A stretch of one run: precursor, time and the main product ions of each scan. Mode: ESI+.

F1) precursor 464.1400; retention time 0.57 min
big peaks at m/z 120.0801	222.1318	404.9377	437.1112	446.2111	446.2540.
mid-size peaks at m/z 160.1229	187.9372	193.8483	196.0950	353.2205	402.2821.

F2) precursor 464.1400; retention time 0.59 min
big peaks at m/z 446.2160	447.1181.
mid-size peaks at m/z 404.2398	420.3634	428.1636	429.2611	445.3099	452.9344	455.1003	455.8987.
small peaks at m/z 345.9430	363.1364	366.1160	400.2964	402.1407	403.3516	415.4820	418.3297	419.4874	422.2512	433.0291	434.1147	436.2375	441.9766	443.7962	458.4284.

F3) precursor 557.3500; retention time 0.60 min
big peaks at m/z 133.0853	190.8915	336.7385	461.9467	539.2870.
mid-size peaks at m/z 129.1524	130.0230	135.0341	139.8631	177.0931	186.9480	197.7630	293.7741	418.9521.

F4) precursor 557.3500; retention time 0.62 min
big peaks at m/z 539.2604	540.2435.
mid-size peaks at m/z 513.3179	521.3796	547.8347	548.6939.
small peaks at m/z 227.0908	369.2410	373.1836	424.3298	431.1120	444.2617	445.2690	458.6612	477.2607	495.2997	497.3442	503.2721	504.2877	512.4282	522.2895	524.5972	531.4689	535.1659	541.2482	542.1740	545.7769	549.4443.

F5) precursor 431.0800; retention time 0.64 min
big peaks at m/z 318.9105	320.8893	413.1231.
mid-size peaks at m/z 342.9866	414.1126.
small peaks at m/z 208.8961	210.8936	311.2935	321.9098	340.9920	342.0348	385.2871	387.1862	395.2598	412.3542	422.3671.

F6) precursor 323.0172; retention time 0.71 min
big peaks at m/z 305.1679.
mid-size peaks at m/z 287.2166	304.2242	306.0674.
small peaks at m/z 149.0877	163.0892	197.1264	211.0729	245.1112	251.0979	253.1646	261.2933	263.1755	265.2399	267.0503	277.1964	279.1470	280.2451	281.1643	288.1271	295.2256	313.3891.

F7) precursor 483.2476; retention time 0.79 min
big peaks at m/z 415.1836	465.0854.
mid-size peaks at m/z 227.0116	466.2656.
small peaks at m/z 171.1168	198.9976	397.2311	422.2650	423.2516	427.2206	437.3346	439.1580	447.3063	448.2108	455.1577	460.2609	469.0080	473.7286	474.6578.

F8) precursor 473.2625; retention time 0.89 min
big peaks at m/z 455.2115	456.2166.
mid-size peaks at m/z 413.0748	416.2419	417.3046	429.1630	431.1764	437.2138	464.7025.
small peaks at m/z 199.1203	227.1324	281.0806	337.2995	339.4123	341.2673	375.3070	379.2230	385.2444	389.2232	428.1288	430.2028	438.2021	445.4302	450.6645	457.1727	460.9516	463.5443	470.0630.

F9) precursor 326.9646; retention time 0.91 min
big peaks at m/z 250.9522.
mid-size peaks at m/z 174.9147	309.1968.
small peaks at m/z 133.0287	177.0584	253.1787	308.1544	310.1915.

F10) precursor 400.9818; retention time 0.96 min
big peaks at m/z 383.2149.
mid-size peaks at m/z 299.1891	300.1422	301.1754	365.3056	382.3171	384.0783	385.9425.
small peaks at m/z 119.1474	201.2146	213.1570	255.2037	257.2345	285.2220	311.2541	313.1693	327.1436	339.2303	340.1169	341.3467	345.2642	354.3392	355.1383	357.1477	359.2546	366.0775	369.3661	392.4044.

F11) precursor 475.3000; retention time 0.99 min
big peaks at m/z 419.1928.
mid-size peaks at m/z 416.1884	457.3485.
small peaks at m/z 363.2036	415.1719	439.3181	458.1943	475.2976.

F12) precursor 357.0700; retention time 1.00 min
big peaks at m/z 287.0054	357.0651.
mid-size peaks at m/z 91.0570	108.0439	285.0083	286.0083.
small peaks at m/z 93.0536	263.0447	268.9938	270.9733.

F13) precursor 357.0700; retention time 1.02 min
big peaks at m/z 339.2676.
mid-size peaks at m/z 245.1471	267.0414	269.0162	285.1992	296.9339	326.9633	340.1276	341.0078.
small peaks at m/z 115.0424	133.0483	152.1611	157.0908	209.0735	227.0619	229.2014	251.1701	268.0003	271.1770	283.2007	287.0381	298.1374	311.2252	313.2193	315.0827	321.2379	347.8104	349.0770.

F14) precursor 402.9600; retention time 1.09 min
big peaks at m/z 283.1966	385.2452	386.2733	387.9975.
mid-size peaks at m/z 248.0159	284.1970	343.2475	347.1492	357.2275	359.1127	367.2664	375.2535	387.0940	394.0045.
small peaks at m/z 195.0934	253.0776	270.2929	325.0368	326.1646	330.9570	341.2659	344.1637	345.1099	346.1381	349.1494	359.9962	366.2018	394.7119.

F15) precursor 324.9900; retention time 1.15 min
big peaks at m/z 165.0877	211.1286	255.1552	269.1291	296.0238	297.0071	313.0036.

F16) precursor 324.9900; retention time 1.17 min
big peaks at m/z 307.1545.
mid-size peaks at m/z 255.2031	269.1514	306.3344	308.0824.
small peaks at m/z 121.0840	147.1022	203.0359	209.2421	211.0909	213.2325	223.1386	233.2148	243.1973	249.1434	261.2765	263.2869	265.1225	277.0764	279.1533	281.1762	283.1407	288.2778	289.1281	290.0969	297.1534	315.2241	316.6646.

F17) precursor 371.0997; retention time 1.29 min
big peaks at m/z 285.0082.
mid-size peaks at m/z 91.0571	149.0443	301.0582	355.0680.
small peaks at m/z 151.0409	167.0545	169.0509	266.9980	268.2621	268.9771	281.0490	283.0471	299.0601.

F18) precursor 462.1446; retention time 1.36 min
big peaks at m/z 445.1070.
mid-size peaks at m/z 444.2060.
small peaks at m/z 417.1947	427.1585	453.6907.

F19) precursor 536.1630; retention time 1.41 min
big peaks at m/z 149.0442	281.0498	299.0604.
mid-size peaks at m/z 167.0546	221.0833	344.9749	359.0268	415.0343.
small peaks at m/z 223.0624	239.0937	326.9640	341.0161	520.9167.

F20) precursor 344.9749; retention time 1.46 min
big peaks at m/z 327.1537.
mid-size peaks at m/z 233.1266	326.1471	328.9403.
small peaks at m/z 288.3257	301.1903	302.1201	313.2044	314.9854	317.2076	328.2530	336.0064.

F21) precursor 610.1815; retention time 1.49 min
big peaks at m/z 355.0683.
mid-size peaks at m/z 149.0443	221.0833	239.0937	281.0499	285.0083	299.0603.
small peaks at m/z 91.0574	167.0548	344.9740	400.9831	415.0355	418.9925.

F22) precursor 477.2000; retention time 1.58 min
big peaks at m/z 460.1472.
mid-size peaks at m/z 370.1099	459.1721.
small peaks at m/z 221.0815	369.1920	421.1889	441.3330	442.1978	444.1870	461.0025	468.1912.

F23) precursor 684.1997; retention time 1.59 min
big peaks at m/z 341.0168	355.0684	359.0269.
mid-size peaks at m/z 149.0443	221.0837	225.0424	239.0935	281.0512	285.0086	299.0609	429.0865.
small peaks at m/z 91.0572	167.0519	223.0627	286.8350	324.9821	395.9202	400.9824	418.9865	438.6563	450.8602	466.4695	475.0103	524.7610	603.4283	646.3260	657.8973	676.5609.

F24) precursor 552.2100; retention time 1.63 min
big peaks at m/z 534.2556	535.1945.
mid-size peaks at m/z 221.0679	222.0526	297.0582	369.0213	371.1320	445.1678	543.3458.
small peaks at m/z 138.1211	223.0678	296.1117	370.1224	444.2110	447.4187	454.3803	508.3448	516.3032	529.1679	533.5541	536.0409	541.3428.

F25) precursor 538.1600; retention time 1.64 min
big peaks at m/z 149.0442	281.0503	283.0470	299.0603	301.0575	417.0324.
mid-size peaks at m/z 151.0410	167.0546	221.0826	223.0639	282.0504	300.0610	346.9724	361.0250	460.9482	521.9174	522.9132.
small peaks at m/z 150.0434	169.0519	225.0592	239.0927	343.0149	344.9727	345.9744	359.0276	415.0335	416.0296	478.9626.

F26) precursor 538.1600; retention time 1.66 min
big peaks at m/z 521.1035.
mid-size peaks at m/z 505.0864	520.2422.
small peaks at m/z 281.0180	282.0200	283.0004	519.4324	521.8620.

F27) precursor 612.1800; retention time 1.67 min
big peaks at m/z 355.0682	356.0690	357.0656.
mid-size peaks at m/z 91.0569	149.0436	221.0840	223.0803	239.0934	281.0488	285.0088	286.0091	287.0046	299.0608	301.0557	402.9822.
small peaks at m/z 93.0726	103.1317	195.7749	222.0847	251.7369	258.9196	283.0483	417.0330	503.8146	534.9661	541.0555	565.9451.

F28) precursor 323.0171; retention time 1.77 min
big peaks at m/z 323.0169.
small peaks at m/z 98.9837	175.0016	251.0326	295.0222	304.0227	305.0259.

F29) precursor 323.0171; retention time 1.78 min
big peaks at m/z 305.1283.
mid-size peaks at m/z 277.2165	287.1918	288.0293	304.1114	306.0910	314.2264.
small peaks at m/z 181.0644	193.1611	195.2265	203.1561	209.0699	211.1871	223.1018	249.1737	259.0251	261.1632	262.2443	263.1186	266.0649	267.1008	278.1383	279.1619	280.0828	281.1191	295.1544	296.9489	300.6969.

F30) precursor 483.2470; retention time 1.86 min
big peaks at m/z 415.1437	465.2204.
mid-size peaks at m/z 466.1931	474.7596.
small peaks at m/z 125.1130	171.1615	199.1107	227.0998	416.0615	421.2974	423.3293	427.1967	437.1796	439.1857	440.2876	447.0504	452.8443	464.2519	468.5047.

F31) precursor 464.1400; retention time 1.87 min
big peaks at m/z 404.9378	445.9980.
mid-size peaks at m/z 91.8600	123.0556	181.2316	197.8021	206.1136	356.1036.

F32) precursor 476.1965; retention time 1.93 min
big peaks at m/z 459.1604.
mid-size peaks at m/z 369.0930	420.2015	458.3654.
small peaks at m/z 221.0599	295.1300	417.3019	419.2987	441.1040	443.1271.

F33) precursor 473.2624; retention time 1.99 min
big peaks at m/z 417.2350	455.2742	456.2065.
mid-size peaks at m/z 291.1371	361.2546	397.3950	411.4103	413.1348	416.2568	422.2179	427.2968	429.3022	430.3540	431.1911	435.3600	449.8675	451.2640	464.2144	465.1446.
small peaks at m/z 335.3693	362.9153	385.4095	389.2683	394.3631	399.1976	413.7365	415.1425	445.3314.

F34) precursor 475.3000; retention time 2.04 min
big peaks at m/z 419.2109.
mid-size peaks at m/z 416.1917	457.1917.
small peaks at m/z 363.1316	415.2888	431.2059	458.1805.

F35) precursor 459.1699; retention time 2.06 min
big peaks at m/z 403.2780	441.2611	442.3260.
mid-size peaks at m/z 313.3618	339.4144	382.8192	415.2581	450.9906.
small peaks at m/z 221.0188	241.9853	267.2408	327.1001	361.1266	373.1171	388.2170	395.2212	397.3211	399.2539	400.7111	402.1285	410.2986	412.2238	413.2654	423.0989	427.0949	429.0531	453.1493	453.8101.

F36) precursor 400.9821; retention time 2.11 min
big peaks at m/z 383.1964.
mid-size peaks at m/z 283.2632	299.1948	300.1266	301.1190	365.3267	382.2504	384.1354	385.9285.
small peaks at m/z 199.2474	201.0712	213.1368	227.0940	231.2074	256.1512	257.1565	311.3431	321.2157	327.0642	329.1997	341.2575	355.3603	357.2216	359.0967	369.0550	371.2117	384.9243	392.4840.

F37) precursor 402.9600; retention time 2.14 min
big peaks at m/z 283.2048	385.2089	387.9306.
mid-size peaks at m/z 284.2120	343.1127	367.2776	384.4726	386.0298	386.9505.
small peaks at m/z 153.0515	161.1510	238.1041	270.2995	278.1815	302.1275	317.1154	319.1767	326.1051	327.8704	329.2914	347.2530	356.1561	357.3222	358.2307	359.1343	361.1422	371.3211	395.4261.

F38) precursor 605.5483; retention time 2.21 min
big peaks at m/z 265.1858	587.2759	588.2562.
mid-size peaks at m/z 247.2111	267.2408	321.1656	341.1742	493.2893	507.2144	545.2653	560.7117	561.3181	564.5878	570.4774	575.8237	589.3004	596.6600.
small peaks at m/z 135.0526	151.1432	416.2292	482.3908	508.4786	525.4832	531.5574	543.5327	562.4691	569.4409	591.1321.

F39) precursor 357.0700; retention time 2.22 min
big peaks at m/z 287.0053	357.0656.
mid-size peaks at m/z 91.0571	108.0440	285.0085	286.0089.
small peaks at m/z 263.0414	268.9930	270.9749	341.0352.

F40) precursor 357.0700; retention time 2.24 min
big peaks at m/z 268.9618	339.1501.
mid-size peaks at m/z 245.1514	267.0349	287.0029	301.2071	321.1613	338.3643	340.0951	340.9531.
small peaks at m/z 115.0921	133.0994	134.9788	257.1161	265.2108	268.0598	283.1937	297.0247	300.1634	307.2458	311.1546	313.1305	315.3408	325.2327	326.9268	334.9140	347.8543	348.6916.

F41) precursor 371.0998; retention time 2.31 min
big peaks at m/z 285.0083.
mid-size peaks at m/z 91.0571	149.0442	151.0408	301.0576.
small peaks at m/z 150.0431	167.0544	169.0516	266.9971	268.9770	281.0494	283.0470	299.0612	355.0680.

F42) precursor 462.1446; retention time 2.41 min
big peaks at m/z 445.1334.
mid-size peaks at m/z 444.2261	462.1507.
small peaks at m/z 417.2831	418.2447	427.0930	431.2411	443.3535	453.2041.

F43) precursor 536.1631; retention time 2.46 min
big peaks at m/z 149.0441	281.0498	299.0603.
mid-size peaks at m/z 167.0546	344.9746	359.0266	415.0344.
small peaks at m/z 221.0832	223.0627	239.0940	326.9647	341.0159	520.9157.

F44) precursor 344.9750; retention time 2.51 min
big peaks at m/z 327.1123.
mid-size peaks at m/z 326.1490	328.1216	328.9832.
small peaks at m/z 226.2660	233.0401	313.3078	315.0754	317.1424.

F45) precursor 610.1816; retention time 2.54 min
big peaks at m/z 355.0681.
mid-size peaks at m/z 149.0441	221.0831	239.0938	281.0497	285.0083	299.0602.
small peaks at m/z 91.0570	167.0548	344.9740	400.9833	415.0351	418.9926.

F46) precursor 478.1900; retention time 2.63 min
big peaks at m/z 460.1778	461.1323.
mid-size peaks at m/z 371.1885.
small peaks at m/z 337.2650	370.2079	434.2890	435.7326	442.1832	443.1439	445.2677	461.9731	468.9797	469.8819.

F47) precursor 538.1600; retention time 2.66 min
big peaks at m/z 149.0442	281.0496	283.0470	299.0604	300.0608	301.0575	346.9725	460.9490	491.0844	521.9166	522.9144.
mid-size peaks at m/z 150.0434	151.0412	167.0548	170.0592	221.0829	282.0503	344.9738	345.9756	361.0247	417.0327	492.0874	502.0580	509.0963	510.0971	520.0837.
small peaks at m/z 223.0656	474.0569.

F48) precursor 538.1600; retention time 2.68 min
big peaks at m/z 521.1464.
mid-size peaks at m/z 505.0910	520.1437.
small peaks at m/z 281.0470	282.0441	283.0128	519.2061.

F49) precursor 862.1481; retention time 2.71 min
big peaks at m/z 827.1395	845.2480.
mid-size peaks at m/z 809.2888	818.2493	844.5184.
small peaks at m/z 338.2371	399.1517	583.2132	617.6033	675.6870	677.5506	718.6077	787.1552	799.3107	801.3314	802.5932	824.3425	826.1814	828.0479	830.4433	841.8348	843.5449	847.6318	848.3533	852.9180.

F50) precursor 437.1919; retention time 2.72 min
big peaks at m/z 437.1911.
mid-size peaks at m/z 98.9838.
small peaks at m/z 93.0163	104.9857	120.0717	203.1459	210.9507	212.9477	233.1224	243.8321	262.2489	303.1181	303.2817.

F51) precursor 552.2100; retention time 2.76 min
big peaks at m/z 534.1644	535.1895.
mid-size peaks at m/z 221.0273	371.1477	445.0926.
small peaks at m/z 138.1494	221.9524	223.1413	239.2356	296.1411	297.0835	369.0983	370.1791	444.3466	454.3568	508.3985	519.3448	536.0291	543.1595	543.9572.

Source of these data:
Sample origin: Homo sapiens
Instrument: LTQ Orbitrap Velos
Preparation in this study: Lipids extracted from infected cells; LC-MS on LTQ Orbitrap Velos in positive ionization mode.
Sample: time: 24 h post-infection; treatment: mock infection; material: cells; dose: MOI 5; method: lipidomics, positive ionization, LTQ Orbitrap Velos; strain: 2B4
Dataset: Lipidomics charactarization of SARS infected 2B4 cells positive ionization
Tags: proteomics
Accession: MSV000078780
